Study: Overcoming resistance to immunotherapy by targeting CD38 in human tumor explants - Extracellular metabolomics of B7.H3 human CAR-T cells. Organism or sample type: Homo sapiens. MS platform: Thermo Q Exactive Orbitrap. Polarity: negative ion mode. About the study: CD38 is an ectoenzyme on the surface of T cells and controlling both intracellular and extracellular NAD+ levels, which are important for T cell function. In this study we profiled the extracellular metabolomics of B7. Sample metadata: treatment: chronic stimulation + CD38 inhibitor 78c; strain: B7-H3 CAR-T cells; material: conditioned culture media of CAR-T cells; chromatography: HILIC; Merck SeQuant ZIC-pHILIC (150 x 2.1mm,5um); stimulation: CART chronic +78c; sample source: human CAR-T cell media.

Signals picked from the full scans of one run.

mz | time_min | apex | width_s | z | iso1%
126.019 | 3.63 | 3.6e5 | 28 | - | -
124.003 | 3.63 | 3.1e5 | 5 | - | -
299.040 | 3.65 | 2.8e5 | 24 | - | -
165.055 | 3.67 | 3.1e5 | 19 | - | -
230.038 | 3.69 | 4.9e5 | 24 | 1 | 16
221.030 | 3.69 | 3.8e5 | 28 | - | -
124.004 | 3.71 | 1.1e6 | 5 | - | -
243.050 | 3.71 | 6.2e5 | 21 | - | -
111.056 | 3.71 | 4.0e5 | 16 | - | -
211.072 | 3.73 | 1.7e6 | 16 | 1 | 11
145.014 | 3.73 | 1.6e6 | 31 | 1 | 6
350.017 | 3.73 | 3.3e5 | 14 | - | -
147.066 | 3.73 | 3.1e5 | 21 | - | -
190.048 | 3.73 | 2.6e5 | 13 | - | -
178.047 | 3.75 | 1.7e6 | 28 | 2 | 22
204.033 | 3.75 | 1.6e6 | 19 | - | -
194.045 | 3.75 | 1.3e6 | 15 | 1 | 10
138.056 | 3.75 | 8.4e5 | 24 | 1 | 9
126.056 | 3.75 | 4.8e5 | 23 | - | -
128.017 | 3.75 | 3.1e5 | 22 | - | -
122.061 | 3.75 | 3.0e5 | 15 | - | -
158.028 | 3.75 | 2.7e5 | 22 | - | -
227.997 | 3.77 | 2.5e6 | 15 | 1 | 8
166.051 | 3.77 | 1.4e6 | 16 | - | -
151.051 | 3.77 | 1.3e6 | 63 | - | -
232.924 | 3.77 | 8.7e5 | 5 | - | -
73.029 | 3.77 | 5.9e5 | 13 | - | -
248.997 | 3.77 | 5.8e5 | 19 | 1 | 11
115.003 | 3.77 | 5.7e5 | 32 | - | -
149.046 | 3.77 | 4.7e5 | 16 | - | -
345.126 | 3.77 | 4.6e5 | 12 | 1 | 19
210.088 | 3.77 | 4.1e5 | 46 | - | -
247.045 | 3.77 | 3.8e5 | 27 | - | -
132.056 | 3.77 | 3.0e5 | 7 | - | -
251.912 | 3.77 | 2.7e5 | 17 | - | -
177.022 | 3.79 | 1.2e6 | 21 | - | -
203.001 | 3.79 | 5.4e5 | 15 | - | -
111.008 | 3.81 | 2.4e6 | 13 | 1 | 6
101.024 | 3.81 | 2.1e6 | 13 | 1 | 5
192.048 | 3.83 | 7.7e5 | 5 | - | -
228.051 | 3.84 | 8.3e5 | 35 | - | -
125.035 | 3.84 | 6.2e5 | 16 | - | -
232.118 | 3.84 | 3.7e5 | 34 | - | -
357.101 | 3.86 | 2.0e6 | 30 | 1 | 18
99.008 | 3.88 | 1.6e6 | 13 | - | -
204.051 | 3.88 | 2.8e5 | 23 | - | -
185.009 | 3.90 | 7.8e5 | 17 | - | -
218.066 | 3.90 | 5.4e5 | 14 | - | -
182.045 | 3.90 | 5.2e5 | 38 | - | -
180.030 | 3.90 | 4.9e5 | 28 | - | -
174.077 | 3.90 | 3.0e5 | 24 | - | -
136.040 | 3.92 | 3.3e5 | 38 | - | -
199.024 | 3.94 | 6.3e5 | 20 | - | -
194.049 | 3.94 | 4.4e5 | 21 | - | -
188.092 | 3.94 | 3.9e5 | 32 | - | -
192.033 | 3.94 | 3.5e5 | 38 | - | -
169.061 | 3.96 | 1.7e6 | 25 | 1 | 9
224.019 | 3.96 | 5.1e5 | 12 | - | -
355.073 | 3.96 | 4.0e5 | 29 | - | -
252.087 | 3.96 | 3.3e5 | 25 | - | -
164.035 | 3.96 | 3.2e5 | 30 | - | -
295.039 | 3.98 | 5.0e5 | 21 | - | -
297.083 | 3.98 | 2.7e5 | 38 | - | -
277.056 | 4.00 | 2.6e5 | 20 | - | -
333.091 | 4.02 | 1.9e6 | 32 | 1 | 17
157.077 | 4.02 | 7.3e5 | 29 | - | -
241.046 | 4.02 | 3.6e5 | 20 | - | -
115.040 | 4.04 | 1.6e6 | 10 | 1 | 8
589.160 | 4.04 | 1.0e6 | 25 | 1 | 30
122.048 | 4.04 | 2.7e5 | 25 | - | -
76.970 | 4.06 | 1.7e6 | 133 | - | -
127.003 | 4.08 | 1.5e6 | 22 | 1 | 7
258.061 | 4.08 | 4.0e5 | 31 | - | -
429.027 | 4.08 | 3.7e5 | 29 | 1 | 22
513.136 | 4.08 | 2.9e5 | 22 | - | -
184.080 | 4.08 | 2.5e5 | 28 | - | -
245.029 | 4.10 | 2.4e6 | 18 | 1 | 10
212.002 | 4.10 | 2.1e6 | 14 | 1 | 9
227.067 | 4.10 | 4.0e5 | 43 | - | -
437.012 | 4.10 | 3.5e5 | 30 | - | -
249.062 | 4.11 | 2.0e6 | 15 | 1 | 11
222.077 | 4.11 | 5.6e5 | 27 | - | -
152.035 | 4.11 | 5.1e5 | 25 | - | -
486.135 | 4.11 | 4.5e5 | 14 | 1 | 29
172.957 | 4.13 | 2.5e6 | 7 | - | -
232.924 | 4.13 | 1.8e6 | 6 | - | -
106.041 | 4.13 | 1.8e6 | 5 | - | -
107.036 | 4.13 | 1.8e6 | 3 | - | -
154.947 | 4.13 | 1.2e6 | 5 | - | -
133.040 | 4.13 | 8.2e5 | 28 | - | -
132.056 | 4.13 | 7.7e5 | 9 | - | -
163.062 | 4.13 | 5.8e5 | 7 | - | -
148.051 | 4.13 | 5.5e5 | 9 | - | -
122.036 | 4.13 | 5.4e5 | 7 | - | -
186.040 | 4.13 | 5.3e5 | 23 | - | -
134.036 | 4.13 | 4.9e5 | 8 | - | -
171.067 | 4.13 | 4.1e5 | 8 | - | -
167.046 | 4.13 | 3.9e5 | 32 | - | -
157.051 | 4.13 | 3.2e5 | 6 | - | -
150.067 | 4.13 | 2.7e5 | 3 | - | -
173.957 | 4.13 | 2.6e5 | 6 | - | -
93.046 | 4.13 | 2.5e5 | 27 | - | -
383.091 | 4.13 | 2.5e5 | 39 | - | -
183.077 | 4.15 | 2.5e6 | 33 | - | -
230.066 | 4.15 | 2.0e6 | 14 | 1 | 10
161.045 | 4.15 | 6.6e5 | 29 | - | -
181.995 | 4.15 | 5.9e5 | 15 | - | -
124.040 | 4.15 | 4.7e5 | 68 | - | -
225.087 | 4.15 | 3.8e5 | 37 | - | -
198.040 | 4.15 | 3.7e5 | 33 | - | -
512.134 | 4.17 | 1.2e6 | 25 | - | -
111.008 | 4.19 | 2.2e6 | 9 | - | -
275.040 | 4.19 | 2.5e5 | 22 | - | -
479.196 | 4.21 | 6.1e5 | 38 | 1 | 24
256.093 | 4.21 | 2.6e5 | 18 | - | -
629.154 | 4.21 | 2.5e5 | 17 | - | -
136.059 | 4.23 | 4.3e5 | 54 | - | -
179.054 | 4.25 | 1.2e6 | 23 | - | -
134.061 | 4.25 | 8.9e5 | 23 | - | -
463.117 | 4.25 | 8.3e5 | 35 | 1 | 29
158.045 | 4.25 | 8.1e5 | 24 | - | -
291.088 | 4.25 | 3.8e5 | 16 | 1 | 24
131.071 | 4.25 | 3.7e5 | 31 | - | -
257.029 | 4.27 | 6.5e5 | 18 | - | -
306.984 | 4.27 | 3.9e5 | 28 | - | -
609.177 | 4.27 | 3.4e5 | 17 | - | -
194.041 | 4.27 | 2.5e5 | 21 | - | -
153.996 | 4.27 | 2.5e5 | 23 | - | -
311.040 | 4.27 | 2.5e5 | 14 | - | -
111.008 | 4.29 | 2.5e6 | 12 | 1 | 7
76.970 | 4.29 | 1.6e6 | 6 | - | -
154.998 | 4.29 | 1.4e6 | 17 | 1 | 9
242.012 | 4.29 | 1.1e6 | 16 | 1 | 15
103.003 | 4.29 | 8.3e5 | 21 | - | -
153.990 | 4.29 | 5.1e5 | 15 | - | -
257.980 | 4.29 | 3.1e5 | 32 | - | -
285.024 | 4.31 | 1.0e6 | 18 | - | -
170.996 | 4.31 | 3.5e5 | 42 | - | -
360.156 | 4.31 | 2.6e5 | 50 | - | -
75.008 | 4.33 | 1.6e6 | 21 | - | -
389.090 | 4.33 | 9.3e5 | 28 | - | -
238.035 | 4.33 | 3.3e5 | 25 | - | -
218.563 | 4.33 | 2.9e5 | 56 | - | -
96.977 | 4.35 | 9.0e5 | 243 | - | -
474.172 | 4.35 | 6.6e5 | 15 | - | -
438.133 | 4.35 | 5.1e5 | 61 | - | -
241.035 | 4.35 | 5.1e5 | 21 | - | -
685.202 | 4.35 | 5.1e5 | 21 | 1 | 37
224.056 | 4.35 | 2.5e5 | 13 | - | -
132.012 | 4.38 | 6.6e5 | 25 | - | -
395.968 | 4.38 | 6.3e5 | 24 | - | -
160.061 | 4.38 | 3.0e5 | 32 | - | -
141.067 | 4.40 | 1.3e6 | 17 | 1 | 8
307.097 | 4.40 | 9.3e5 | 54 | - | -
396.959 | 4.40 | 3.2e5 | 24 | - | -
345.065 | 4.40 | 3.1e5 | 12 | - | -
188.986 | 4.40 | 2.8e5 | 10 | - | -
158.082 | 4.40 | 2.6e5 | 30 | - | -
288.108 | 4.42 | 1.9e6 | 21 | - | -
230.132 | 4.44 | 5.9e5 | 51 | - | -
118.038 | 4.44 | 4.4e5 | 48 | - | -
277.017 | 4.46 | 9.1e5 | 9 | 1 | 24
329.093 | 4.46 | 8.0e5 | 60 | - | -
408.105 | 4.46 | 6.4e5 | 14 | 1 | 23
228.135 | 4.46 | 3.1e5 | 41 | - | -
296.100 | 4.48 | 4.3e5 | 34 | - | -
144.102 | 4.48 | 4.1e5 | 10 | - | -
240.085 | 4.48 | 4.1e5 | 36 | - | -
219.050 | 4.48 | 3.6e5 | 24 | - | -
184.061 | 4.48 | 3.1e5 | 20 | - | -
465.180 | 4.48 | 2.6e5 | 47 | - | -
725.194 | 4.50 | 4.4e5 | 40 | - | -
86.024 | 4.50 | 3.2e5 | 28 | - | -
114.056 | 4.50 | 3.0e5 | 66 | - | -
289.111 | 4.50 | 2.8e5 | 15 | - | -
188.062 | 4.52 | 4.9e5 | 48 | - | -
155.082 | 4.52 | 4.0e5 | 15 | - | -
615.232 | 4.52 | 3.7e5 | 13 | - | -
455.073 | 4.52 | 3.4e5 | 39 | - | -
263.097 | 4.52 | 3.0e5 | 43 | - | -
395.065 | 4.52 | 3.0e5 | 33 | - | -
228.138 | 4.54 | 5.7e5 | 47 | - | -
215.056 | 4.54 | 3.0e5 | 32 | - | -
211.024 | 4.56 | 5.0e5 | 14 | - | -
543.108 | 4.58 | 1.2e6 | 14 | 1 | 24
177.040 | 4.59 | 3.1e5 | 30 | - | -
154.947 | 4.61 | 2.6e6 | 5 | - | -
109.040 | 4.61 | 1.2e6 | 5 | - | -
145.014 | 4.61 | 1.0e6 | 23 | - | -
136.051 | 4.61 | 8.8e5 | 6 | - | -
173.957 | 4.61 | 7.7e5 | 7 | - | -
175.061 | 4.61 | 7.6e5 | 5 | - | -
133.051 | 4.61 | 6.7e5 | 7 | - | -
202.072 | 4.61 | 6.5e5 | 22 | - | -
159.067 | 4.61 | 6.5e5 | 10 | - | -
323.106 | 4.61 | 6.5e5 | 48 | - | -
144.103 | 4.61 | 6.3e5 | 10 | - | -
137.035 | 4.61 | 5.6e5 | 18 | - | -
305.096 | 4.61 | 5.5e5 | 5 | - | -
172.061 | 4.61 | 4.9e5 | 24 | - | -
